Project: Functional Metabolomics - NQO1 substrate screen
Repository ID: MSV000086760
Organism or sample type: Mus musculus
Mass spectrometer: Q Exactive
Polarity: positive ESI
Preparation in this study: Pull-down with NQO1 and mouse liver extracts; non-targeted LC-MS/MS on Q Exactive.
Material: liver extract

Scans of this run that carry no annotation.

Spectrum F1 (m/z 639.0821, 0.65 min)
104.1071	15
140.0682	9
221.0192	5
258.1104	8
261.0881	27
262.0914	3
277.0625	4
280.0919	8
283.0701	100
284.0735	6
285.0666	6
299.0450	4

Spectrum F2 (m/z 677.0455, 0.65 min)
104.1071	5
239.1066	10
258.1107	3
261.0883	100
262.0917	11
277.0620	25
280.0914	4
283.0701	79
284.0736	6
285.0689	4
299.0442	20
301.0410	3

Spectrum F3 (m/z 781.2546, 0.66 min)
136.0618	15
137.0457	4
239.1061	54
240.1091	4
261.0885	39
262.0915	3
277.0627	5
283.0701	100
348.0726	6
543.1499	7

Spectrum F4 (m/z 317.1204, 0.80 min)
80.9482	12
82.9451	9
86.0481	3
94.1185	4
104.9920	4
131.1183	4
141.1374	4
162.1429	4
164.9302	22
169.9863	17
176.0570	4
239.0147	8
239.1061	100

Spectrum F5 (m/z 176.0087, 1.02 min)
86.0035	3
97.9947	9
107.0001	71
116.0054	100
125.0108	5
134.9789	3
137.0017	9
146.0069	10

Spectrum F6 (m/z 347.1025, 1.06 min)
137.0459	100
150.9040	4
174.0386	12
197.9277	5
263.1702	5
268.9796	8
306.0824	11

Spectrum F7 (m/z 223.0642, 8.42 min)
73.0287	8
112.9671	14
140.9618	25
149.0232	27
158.9715	24
162.9752	9
176.9807	65
181.9858	20
199.9968	67
207.0328	11
209.0120	22
223.0639	100

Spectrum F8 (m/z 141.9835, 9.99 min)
56.9654	17
76.9986	66
77.9965	42
79.0216	14
86.0037	88
87.0016	54
89.0081	31
95.0091	23
96.0068	13
98.0134	60
100.9567	23
101.0033	52
109.0197	12
118.9675	100

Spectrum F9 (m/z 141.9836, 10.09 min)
56.9654	18
59.9308	12
76.9986	50
77.9965	34
86.0038	100
87.0016	63
89.0084	29
95.0090	18
96.0069	10
98.0136	74
100.9569	21
101.0033	47
109.0196	12
118.9675	97

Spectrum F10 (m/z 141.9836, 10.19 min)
56.9653	11
59.9308	18
76.9986	44
77.9966	30
86.0037	71
87.0016	39
89.0082	23
95.0088	19
98.0135	61
100.9572	23
101.0033	47
109.0200	11
110.0176	15
118.9675	100

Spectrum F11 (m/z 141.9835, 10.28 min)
56.9654	14
59.9308	16
67.9934	11
76.9986	42
77.9965	29
86.0038	75
87.0017	55
89.0081	35
95.0089	15
98.0134	52
100.9567	26
101.0033	43
110.0176	14
118.9675	100

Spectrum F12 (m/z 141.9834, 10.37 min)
56.9656	12
59.9308	17
76.9986	30
77.9964	20
86.0038	60
87.0015	38
89.0083	21
98.0134	45
100.9569	32
101.0033	57
107.0189	12
109.0201	15
118.9674	100
141.9838	11

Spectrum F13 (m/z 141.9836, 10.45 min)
56.9653	8
59.9307	12
76.9985	32
77.9965	23
79.0214	8
86.0038	54
87.0017	40
89.0084	21
98.0135	39
100.9569	20
101.0032	40
109.0200	10
118.9676	100
141.9834	11

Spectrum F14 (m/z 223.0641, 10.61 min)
73.0277	7
89.0591	7
96.9722	12
112.9668	25
140.9619	60
149.0231	10
158.9723	20
159.8452	8
176.9806	27
181.9877	7
199.9966	29
207.0340	9
209.0114	25
223.0642	100

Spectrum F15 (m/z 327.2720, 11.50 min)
77.0056	44
83.0857	5
95.0160	100
95.0855	3
97.1012	4
118.0320	13
309.2593	4
327.2721	42

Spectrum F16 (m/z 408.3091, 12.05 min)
81.0188	100
94.0264	29
108.0420	6
122.0579	6
136.0735	9
150.0894	15
164.1050	13
178.1205	14
192.1361	13
206.1518	11
221.1750	27
236.1627	11
250.1780	94
266.1729	25

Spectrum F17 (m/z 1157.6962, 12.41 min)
55.0185	10
89.0059	6
109.9572	4
115.0215	18
143.0163	38
161.0259	4
218.8288	5
329.2146	6
537.3950	100
1062.9990	5

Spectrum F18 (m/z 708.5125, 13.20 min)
57.0704	31
327.0774	13
383.1412	45
439.2042	62
495.2666	100
551.3295	42
607.3937	30
663.4570	15

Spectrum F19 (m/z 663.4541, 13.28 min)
57.0705	64
143.0024	4
147.1167	4
243.0379	3
246.2932	3
251.0475	9
307.1100	3
327.0784	54
383.1410	85
439.2038	82
459.4307	3
495.2669	100
551.3294	49
607.3948	17

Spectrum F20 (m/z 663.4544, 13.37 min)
57.0705	43
147.1168	6
226.9517	5
284.7119	4
291.9985	4
312.2104	4
327.0784	38
383.1408	50
439.2038	60
495.2663	100
551.3282	40
607.3902	16
609.4504	4
645.2277	4

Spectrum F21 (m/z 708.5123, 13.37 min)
57.0705	31
147.1169	3
327.0772	17
383.1411	38
439.2039	73
495.2665	100
551.3289	42
607.3923	36
663.4523	18

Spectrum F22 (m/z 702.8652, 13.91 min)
90.9768	61
158.9643	60
226.9517	100
294.9374	4
362.9264	13

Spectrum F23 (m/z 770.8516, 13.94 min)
90.9768	58
158.9644	65
226.9518	100
362.9282	14
430.9138	4

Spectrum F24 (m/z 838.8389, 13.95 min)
90.9768	37
158.9644	53
226.9518	100
294.9376	3
362.9269	15
430.9146	8

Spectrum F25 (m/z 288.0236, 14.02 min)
71.9203	10
76.0041	9
95.1219	10
165.1141	18
239.1064	23
254.1954	12
276.0241	17
288.0240	100

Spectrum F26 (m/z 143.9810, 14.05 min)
56.9654	14
61.0078	8
70.0130	65
71.0110	5
79.0182	100
80.0162	8
82.0227	8
88.0233	19
91.0280	14
102.9544	4
120.9651	18

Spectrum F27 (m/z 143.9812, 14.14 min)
56.9653	14
61.0078	10
70.0130	78
71.0108	6
79.0181	100
80.0161	7
82.0227	8
88.0233	17
91.0279	15
120.9650	4

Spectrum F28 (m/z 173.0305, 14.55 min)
90.9033	4
99.0034	8
104.0088	5
113.9638	8
122.0194	59
130.9665	3
131.9300	10
132.0038	52
149.9406	10
150.0144	100
173.0304	4

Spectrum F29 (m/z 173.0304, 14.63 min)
90.9034	4
99.0035	8
104.0088	5
113.9640	8
122.0194	57
130.9667	3
131.9299	8
132.0038	51
149.9406	9
149.9805	3
150.0144	100
173.0301	4
